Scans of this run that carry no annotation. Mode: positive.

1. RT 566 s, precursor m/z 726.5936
708.578,100% 236.149,63% 470.346,16% 474.379,16% 452.338,12% 144.102,10% 456.369,9% 498.380,6%

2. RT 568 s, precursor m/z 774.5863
687.517,100% 774.586,56% 236.149,25% 756.575,23% 671.524,13% 195.002,6% 330.084,5% 90.076,5% 185.950,5% 91.905,5%

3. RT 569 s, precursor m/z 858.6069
771.539,100% 377.230,22% 858.607,17% 489.280,5%

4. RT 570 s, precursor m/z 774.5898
687.518,100% 774.591,51% 236.149,31% 756.583,26% 715.506,11% 91.904,10% 671.521,9% 474.376,8% 113.060,7% 144.102,6% 389.269,6% 179.056,5% 248.785,5% 270.165,5%

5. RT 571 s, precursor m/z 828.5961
741.527,100% 347.220,37% 828.597,19% 459.273,7% 754.559,5%

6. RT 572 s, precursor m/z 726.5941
708.577,100% 236.150,72% 470.348,28% 474.379,15% 144.102,13% 452.338,11% 456.371,9% 498.381,4% 537.487,4%

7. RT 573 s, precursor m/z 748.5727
661.502,100% 748.571,44% 645.508,10% 689.498,7% 113.060,5% 391.282,4% 236.151,4%

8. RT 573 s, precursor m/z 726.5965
708.578,100% 236.150,67% 470.347,24% 474.381,13% 144.102,12% 452.338,12% 456.368,11% 498.378,5% 120.966,4%

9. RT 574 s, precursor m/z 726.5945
708.578,100% 236.150,61% 470.347,17% 474.381,12% 456.370,10% 452.336,9% 144.102,8% 537.490,5% 498.377,4%

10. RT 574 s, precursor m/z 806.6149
236.150,100% 806.616,94% 788.608,26% 500.394,24% 524.357,20% 542.372,18% 144.102,18% 482.384,16% 506.354,5% 290.795,4% 188.954,4% 190.903,4%

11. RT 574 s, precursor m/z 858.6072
771.539,100% 377.230,20% 858.607,16% 489.283,6%

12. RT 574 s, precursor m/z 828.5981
741.528,100% 347.220,36% 828.599,15% 459.270,10% 754.559,6%

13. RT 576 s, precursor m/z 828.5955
741.527,100% 347.219,35% 828.595,17% 459.270,10% 769.522,4% 725.526,4% 754.552,4%

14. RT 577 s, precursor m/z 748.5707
661.501,100% 748.571,47% 645.510,11% 689.495,7% 113.060,4%

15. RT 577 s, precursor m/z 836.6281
236.150,100% 786.587,65% 500.395,34% 836.626,28% 818.611,28% 144.102,18% 522.340,14% 482.380,13% 236.127,8% 504.334,7% 162.112,6% 246.105,5% 223.934,5% 161.015,5% 75.944,5% 208.844,4% 131.101,4%

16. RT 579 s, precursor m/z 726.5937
708.578,100% 236.150,60% 470.349,23% 474.381,19% 144.102,11% 452.339,10% 456.371,9% 726.587,9% 390.299,7% 120.966,6% 164.009,5%

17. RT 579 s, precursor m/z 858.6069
771.540,100% 858.603,22% 377.231,20% 489.285,6% 755.533,4%

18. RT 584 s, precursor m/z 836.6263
236.150,100% 836.623,69% 786.589,27% 818.613,15% 500.392,14% 572.378,14% 482.384,12% 522.347,11% 144.102,11% 554.372,11% 574.462,6% 121.150,5% 200.010,5% 278.834,5% 265.979,5% 162.113,5% 87.874,4% 161.935,4%

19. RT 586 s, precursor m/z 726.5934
390.298,100% 708.578,95% 236.150,68% 726.587,20% 470.348,20% 474.379,18% 391.304,15% 456.370,12% 144.102,11% 392.304,10% 120.966,7% 428.269,6% 164.009,5% 452.337,5% 162.112,5% 81.070,4%

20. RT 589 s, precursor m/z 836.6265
236.149,100% 836.625,100% 818.623,18% 786.586,18% 144.102,16% 572.381,14% 482.384,13% 500.396,13% 554.371,13% 522.346,11% 162.113,5%

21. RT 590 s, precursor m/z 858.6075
771.539,100% 858.606,27% 377.231,24% 587.427,7% 113.060,6% 489.281,6% 85.029,4% 799.533,4%

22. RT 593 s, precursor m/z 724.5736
724.573,100% 390.299,95% 236.150,63% 486.343,17% 474.377,12% 144.102,11% 426.276,7% 468.330,6% 456.371,5% 446.312,4%

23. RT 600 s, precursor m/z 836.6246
236.149,100% 836.626,84% 786.587,20% 500.396,19% 818.611,19% 144.102,19% 482.384,12% 572.380,11% 522.339,6% 418.677,5% 554.370,5% 224.160,4% 162.112,4% 236.128,4%

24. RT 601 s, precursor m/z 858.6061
771.539,100% 858.607,29% 377.230,20% 587.428,10% 489.281,10% 85.029,5%

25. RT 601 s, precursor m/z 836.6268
236.149,100% 836.625,82% 500.394,22% 786.583,17% 144.102,15% 572.381,12% 482.385,12% 818.608,12% 522.340,9% 554.370,9%

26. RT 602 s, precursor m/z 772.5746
685.501,100% 772.570,26% 195.003,22% 319.225,9% 564.543,7% 698.535,6% 116.071,5%

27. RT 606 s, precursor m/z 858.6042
771.541,100% 858.608,21% 377.231,13% 587.429,10% 489.285,9% 113.060,6% 417.298,5% 498.541,4% 252.015,4% 152.196,4%

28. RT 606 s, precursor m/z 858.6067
771.539,100% 858.600,19% 377.231,15% 489.284,6% 794.950,5% 474.934,5% 349.079,5% 168.797,4%

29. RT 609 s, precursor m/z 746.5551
659.486,100% 746.555,28% 291.193,14% 672.516,7%

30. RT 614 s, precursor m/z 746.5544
659.487,100% 746.557,27% 291.193,15% 672.520,8% 113.060,6% 403.244,5%

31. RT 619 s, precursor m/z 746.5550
659.486,100% 746.553,26% 291.193,12% 672.519,8% 391.283,5%

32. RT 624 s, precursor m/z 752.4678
390.298,100% 734.591,15% 236.149,13% 426.275,9% 474.379,4%

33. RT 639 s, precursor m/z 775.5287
775.530,100% 688.521,20% 495.293,15% 497.305,12% 521.307,6% 519.287,5% 85.028,4% 127.038,4% 626.978,3% 384.184,3% 89.017,3% 619.703,3% 211.212,3%

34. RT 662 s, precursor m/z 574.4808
270.243,100% 574.481,53% 352.321,28%

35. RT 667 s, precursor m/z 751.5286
751.527,100% 497.311,18% 495.293,17% 236.150,9% 147.824,5% 168.800,5% 496.519,4% 122.149,4%

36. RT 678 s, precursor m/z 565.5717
282.279,100% 310.311,99% 309.327,32% 281.295,32% 299.306,22% 327.337,20% 565.571,11%

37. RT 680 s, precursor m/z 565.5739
310.311,100% 282.279,99% 281.295,32% 309.327,30% 299.306,23% 327.338,19% 565.575,9%

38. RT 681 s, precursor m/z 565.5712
282.280,100% 310.311,91% 281.296,32% 309.327,29% 299.306,24% 327.338,20% 565.571,10%

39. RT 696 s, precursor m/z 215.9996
87.977,100% 173.989,61% 175.034,5% 123.081,4% 121.101,4%

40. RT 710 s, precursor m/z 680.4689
495.266,100% 551.328,60% 607.391,59% 439.203,55% 236.150,42% 663.454,39% 383.141,28% 458.348,21% 327.078,10% 440.336,10% 144.102,7%

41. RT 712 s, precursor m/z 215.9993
87.977,100% 173.989,65%

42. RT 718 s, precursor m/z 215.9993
87.977,100% 173.989,71% 123.080,4% 175.033,4%

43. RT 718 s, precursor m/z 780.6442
762.624,100% 236.150,66% 498.381,25% 500.395,20% 144.102,12% 480.371,12% 482.385,10% 693.495,8% 762.485,6%

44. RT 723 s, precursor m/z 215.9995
87.977,100% 173.989,65% 123.081,6%

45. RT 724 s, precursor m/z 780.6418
762.625,100% 236.149,69% 498.381,25% 500.393,20% 144.102,12% 480.370,11% 482.385,9% 693.495,7%

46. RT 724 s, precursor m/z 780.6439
762.624,100% 236.150,68% 498.380,21% 500.395,18% 480.370,14% 144.102,12% 482.384,12% 693.501,7%

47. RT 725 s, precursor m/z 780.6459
762.625,100% 236.150,74% 498.379,25% 500.393,21% 144.103,11% 480.371,11% 482.386,10% 693.495,8%

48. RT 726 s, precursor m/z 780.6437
762.625,100% 236.149,81% 498.378,25% 500.395,15% 482.387,12% 144.102,11% 480.367,8% 693.504,6%

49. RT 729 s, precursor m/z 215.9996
87.977,100% 173.989,66% 123.080,5%

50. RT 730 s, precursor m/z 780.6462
762.626,100% 236.150,83% 498.380,27% 500.394,21% 144.102,15% 482.382,13% 480.367,12% 693.497,7%

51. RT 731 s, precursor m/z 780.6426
762.625,100% 236.150,77% 500.395,22% 498.382,19% 144.102,17% 480.368,13% 780.633,11% 482.386,11% 162.113,5% 693.490,4%

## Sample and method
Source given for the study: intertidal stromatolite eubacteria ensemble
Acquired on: Q Exactive
Preparation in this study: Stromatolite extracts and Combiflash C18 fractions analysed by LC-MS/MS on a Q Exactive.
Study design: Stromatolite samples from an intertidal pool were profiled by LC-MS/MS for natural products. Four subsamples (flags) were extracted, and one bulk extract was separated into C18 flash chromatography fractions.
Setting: intertidal pool
Title: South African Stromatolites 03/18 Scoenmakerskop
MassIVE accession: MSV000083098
